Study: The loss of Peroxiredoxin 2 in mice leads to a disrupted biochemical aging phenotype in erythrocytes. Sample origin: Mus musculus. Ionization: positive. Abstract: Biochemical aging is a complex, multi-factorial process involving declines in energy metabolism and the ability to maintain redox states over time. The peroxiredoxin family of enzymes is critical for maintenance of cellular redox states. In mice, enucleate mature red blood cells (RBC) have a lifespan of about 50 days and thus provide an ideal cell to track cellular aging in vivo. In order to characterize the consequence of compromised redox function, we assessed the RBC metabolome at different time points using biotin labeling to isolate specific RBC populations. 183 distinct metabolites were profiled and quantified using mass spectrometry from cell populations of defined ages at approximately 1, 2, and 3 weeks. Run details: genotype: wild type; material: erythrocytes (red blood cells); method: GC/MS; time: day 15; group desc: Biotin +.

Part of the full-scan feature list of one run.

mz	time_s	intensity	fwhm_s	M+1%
132.1	602	5.9e5	1	-
130.1	602	5.7e5	1	-
59.1	602	5.7e5	1	-
224.2	602	5.0e5	1	-
215.9	602	5.0e5	2	-
131.1	602	4.2e5	1	-
302.2	602	3.5e5	1	31
127.0	602	3.5e5	1	-
117.1	602	3.3e5	1	-
103.1	602	3.2e5	2	-
73.0	606	1.1e6	1	10
257.2	606	4.0e5	1	-
142.2	607	4.5e5	1	19
73.0	630	1.6e6	2	10
92.1	636	3.4e6	1	8
91.1	636	3.1e6	1	-
246.2	636	6.7e5	1	25
57.1	636	3.2e5	1	11
73.0	644	2.8e6	1	10
174.1	644	1.6e6	1	15
317.3	644	1.1e6	1	29
156.1	644	7.4e5	1	19
128.1	644	5.9e5	1	-
147.1	644	4.9e5	3	-
230.2	644	4.6e5	1	-
132.1	681	6.2e5	1	-
73.1	681	2.5e6	1	-
117.0	681	2.1e6	1	8
313.3	681	2.1e6	1	20
75.0	681	1.6e6	1	8
129.0	681	8.2e5	1	18
55.1	681	5.3e5	1	-
145.2	681	5.0e5	1	-
74.1	681	4.9e5	1	-
72.2	681	3.5e5	1	-
116.1	681	3.5e5	2	-
305.2	692	3.2e5	1	32
92.1	697	4.9e6	1	12
91.1	697	3.9e6	1	-
274.3	697	9.9e5	1	18
57.2	697	5.2e5	1	9
105.1	697	4.5e5	1	-
55.1	697	3.9e5	1	-
71.1	697	3.6e5	1	-
133.0	697	5.4e5	1	-
299.1	715	3.2e6	1	26
387.2	715	6.0e5	1	-
369.1	715	3.7e5	2	-
73.1	715	2.8e6	1	9
211.1	715	1.5e6	1	16
297.1	715	1.2e6	1	-
315.1	715	7.8e5	1	32
147.1	715	7.0e5	1	18
298.1	715	5.8e5	1	-
225.1	715	4.6e5	1	24
227.1	715	3.7e5	1	17
133.1	715	3.2e5	1	15
73.0	721	1.6e6	1	-
299.2	721	4.0e5	1	29
128.9	723	5.4e5	2	12
75.1	724	7.0e5	3	-
117.0	724	6.0e5	1	14
55.1	724	3.8e5	1	-
72.5	724	3.6e5	3	-
341.3	729	1.1e6	1	29
145.2	729	5.4e5	1	-
74.1	729	3.3e5	1	-
73.1	729	2.4e6	1	-
117.0	729	1.7e6	1	10
75.0	729	1.3e6	1	6
129.0	729	9.3e5	1	16
132.1	729	5.5e5	1	-
55.1	729	5.0e5	1	-
302.3	744	1.0e6	1	-
71.1	744	3.6e5	1	-
92.1	745	4.0e6	1	8
91.1	745	3.3e6	1	-
57.1	745	5.5e5	1	6
105.1	745	4.1e5	1	-
55.1	745	3.5e5	1	-
133.1	745	3.3e5	1	-
79.2	755	3.8e5	2	-
73.0	755	9.2e5	2	12
75.0	755	7.0e5	2	-
79.0	755	5.1e5	2	-
80.2	755	3.2e5	1	-
93.1	755	3.2e5	1	-
67.1	755	3.0e5	1	11
92.1	784	5.3e6	1	8
91.1	784	3.4e6	1	-
330.3	784	7.0e5	1	33
57.1	784	6.1e5	1	-
55.1	784	5.1e5	1	-
104.1	784	4.0e5	1	-
105.1	784	3.8e5	1	-
133.0	784	3.6e5	1	-
71.1	784	3.4e5	1	-
75.1	790	3.3e5	8	-
73.1	802	1.2e6	2	-
72.6	813	3.3e5	2	-
